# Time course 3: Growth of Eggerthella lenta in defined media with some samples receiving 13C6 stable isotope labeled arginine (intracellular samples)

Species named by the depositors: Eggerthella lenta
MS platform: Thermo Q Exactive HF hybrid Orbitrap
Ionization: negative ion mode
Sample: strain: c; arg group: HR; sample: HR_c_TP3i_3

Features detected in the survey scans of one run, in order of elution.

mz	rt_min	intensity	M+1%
91.0069	8.81	2.2e4	-
384.0713	8.81	1.7e4	-
204.9322	8.81	1.2e4	-
377.0861	8.82	6.3e4	17
316.0837	8.82	5.9e4	-
394.0266	8.82	3.0e4	-
117.0215	8.82	1.6e4	-
117.0429	8.82	1.4e4	-
368.0551	8.82	1.4e4	-
189.0130	8.82	1.3e4	-
128.0377	8.82	1.2e4	-
128.0620	8.82	1.2e4	-
206.9060	8.82	1.2e4	-
118.0510	8.84	1.3e5	-
223.9087	8.84	7.6e4	-
273.8913	8.84	4.9e4	-
171.9106	8.84	2.1e4	-
316.9095	8.84	1.8e4	-
274.8912	8.84	1.5e4	-
192.9114	8.84	1.2e4	-
163.8975	8.85	8.3e4	-
192.9002	8.85	3.4e4	-
165.8945	8.85	3.0e4	-
199.8512	8.85	3.0e4	-
100.9261	8.85	2.5e4	-
143.9156	8.85	2.0e4	-
146.9687	8.85	2.0e4	-
333.0741	8.85	1.4e4	-
213.8799	8.86	1.5e5	-
130.0510	8.86	1.2e5	-
177.9032	8.86	8.5e4	-
197.9633	8.86	6.3e4	-
90.9878	8.86	5.2e4	-
146.9344	8.86	2.6e4	-
285.9089	8.86	2.4e4	-
265.8511	8.86	2.1e4	-
101.9809	8.86	2.0e4	-
224.9088	8.86	2.0e4	-
172.0229	8.86	1.3e4	-
275.8800	8.86	1.3e4	-
158.0460	8.86	1.2e4	-
229.8745	8.86	1.2e4	-
98.9069	8.86	1.2e4	-
214.8800	8.88	3.5e4	-
100.9153	8.88	2.0e4	-
439.0864	8.88	1.8e4	-
115.9254	8.88	1.8e4	-
239.9034	8.88	1.7e4	-
225.8975	8.88	1.4e4	-
267.8482	8.88	1.4e4	-
200.8591	8.88	1.1e4	-
455.1025	8.89	6.6e4	17
161.0456	8.89	3.2e4	-
341.1092	8.89	2.6e4	-
146.9323	8.89	2.5e4	-
459.0456	8.89	2.0e4	-
523.0901	8.89	1.5e4	-
172.9580	8.89	1.3e4	-
101.0244	8.89	1.2e4	-
215.8769	8.90	5.8e4	-
134.8651	8.90	5.2e4	-
294.8312	8.90	2.4e4	-
441.0343	8.90	2.2e4	-
312.8366	8.90	1.3e4	-
159.8869	8.91	1.6e4	-
172.8305	8.91	1.4e4	-
170.8334	8.93	3.0e4	-
61.9974	8.93	2.9e4	-
160.8421	8.93	1.8e4	-
113.0084	8.93	1.6e4	-
168.8364	8.94	2.2e4	-
189.8580	8.94	2.1e4	-
367.9071	8.94	1.1e4	-
187.8611	8.95	3.1e4	-
136.8631	8.95	2.5e4	-
197.8523	8.95	1.4e4	-
167.9972	8.97	2.2e4	-
115.9159	8.97	1.6e4	-
100.9156	8.97	1.5e4	-
411.8816	8.97	1.2e4	-
180.8997	8.98	3.3e4	-
197.8901	8.98	1.7e4	-
115.9269	8.98	1.4e4	-
191.9324	8.98	1.3e4	-
238.8703	8.98	1.2e4	-
136.8917	8.99	6.9e4	-
245.8951	8.99	1.9e4	-
170.8710	8.99	1.6e4	-
219.8457	8.99	1.5e4	-
147.9630	8.99	1.4e4	-
182.8968	8.99	1.2e4	-
316.8748	8.99	1.1e4	-
140.9862	9.00	2.8e4	-
140.9175	9.00	1.5e4	-
240.9111	9.00	1.5e4	-
256.8466	9.00	1.4e4	-
317.8306	9.00	1.4e4	-
343.8939	9.00	1.3e4	-
328.9040	9.01	2.2e4	-
325.8626	9.01	1.4e4	-
232.8538	9.01	1.2e4	-
162.8392	9.03	1.8e4	-
258.9161	9.04	6.5e4	-
326.9037	9.04	5.1e4	-
115.9439	9.04	3.6e4	-
184.9160	9.04	3.5e4	-
121.9441	9.04	2.6e4	-
148.9702	9.04	2.5e4	-
226.9095	9.04	1.9e4	-
167.8368	9.04	1.7e4	-
132.9002	9.04	1.5e4	-
136.9099	9.04	1.3e4	-
259.8166	9.04	1.3e4	-
252.9038	9.04	1.2e4	-
201.9063	9.05	7.1e4	13
207.9187	9.05	4.3e4	-
316.9481	9.05	2.3e4	-
315.8337	9.05	1.9e4	-
323.0292	9.05	1.5e4	-
386.8419	9.05	1.3e4	-
102.9569	9.07	4.2e4	-
220.1513	9.07	2.9e4	-
144.9556	9.08	1.7e4	-
258.0808	9.08	1.3e4	-
248.9607	9.09	4.4e4	-
180.9731	9.09	4.3e4	-
394.8911	9.09	3.1e4	-
275.9062	9.09	2.1e4	-
169.8341	9.09	2.0e4	-
146.9723	9.09	1.6e4	-
209.9192	9.09	1.4e4	-
146.9731	9.09	1.2e4	-
119.9470	9.11	7.2e4	-
243.8995	9.11	3.9e4	-
255.8224	9.11	3.5e4	-
104.9539	9.11	1.6e4	-
408.8238	9.11	1.4e4	-
146.9590	9.11	1.1e4	-
396.8919	9.11	1.1e4	-
229.9011	9.12	3.6e4	-
257.8195	9.12	3.5e4	-
116.9527	9.13	1.6e4	-
100.9529	9.13	1.3e4	-
350.0490	9.14	9.2e4	21
372.0309	9.14	2.9e4	-
90.9878	9.16	5.7e4	-
115.8983	9.16	3.2e4	-
112.9641	9.16	1.7e4	-
144.8924	9.16	1.5e4	-
249.9350	9.16	1.2e4	-
132.8679	9.17	7.8e4	-
216.8809	9.17	1.2e4	-
115.9165	9.17	1.1e4	-
260.9163	9.18	1.8e4	-
322.9141	9.18	1.4e4	-
115.9257	9.18	1.3e4	-
400.8572	9.18	1.1e4	-
232.9445	9.20	4.5e4	-
332.8697	9.20	2.6e4	-
254.9267	9.20	2.4e4	-
154.9284	9.20	2.3e4	-
236.8877	9.20	1.7e4	-
181.9473	9.21	9.1e4	-
78.9590	9.21	8.4e4	-
264.8821	9.21	4.5e4	-
153.8686	9.21	2.7e4	-
155.8657	9.21	2.0e4	-
301.9064	9.21	1.6e4	-
266.8824	9.21	1.5e4	-
161.9137	9.22	1.1e5	-
216.8539	9.22	9.9e4	-
336.8878	9.22	7.8e4	-
179.8922	9.22	6.3e4	-
316.8539	9.22	5.1e4	-
152.0023	9.22	4.2e4	-
284.9162	9.22	4.1e4	-
132.9463	9.22	2.0e4	-
174.9470	9.22	1.8e4	-
132.0303	9.22	1.6e4	-
242.9001	9.22	1.3e4	-
210.9626	9.23	1.0e5	-
233.9301	9.23	1.0e5	-
188.9417	9.23	6.5e4	-
434.8648	9.23	6.3e4	-
564.7793	9.23	6.0e4	-
346.8428	9.23	5.5e4	-
390.8710	9.23	4.3e4	-
186.9341	9.23	4.1e4	-
198.9179	9.23	3.9e4	-
337.8233	9.23	3.2e4	-
185.9475	9.23	3.2e4	-
414.8313	9.23	2.6e4	-
217.8540	9.23	2.5e4	-
652.8015	9.23	2.1e4	-
277.8692	9.23	1.9e4	-
157.9313	9.23	1.7e4	-
189.9404	9.23	1.7e4	-
294.8254	9.23	1.5e4	-
203.9368	9.23	1.4e4	-
128.0380	9.23	1.2e4	-
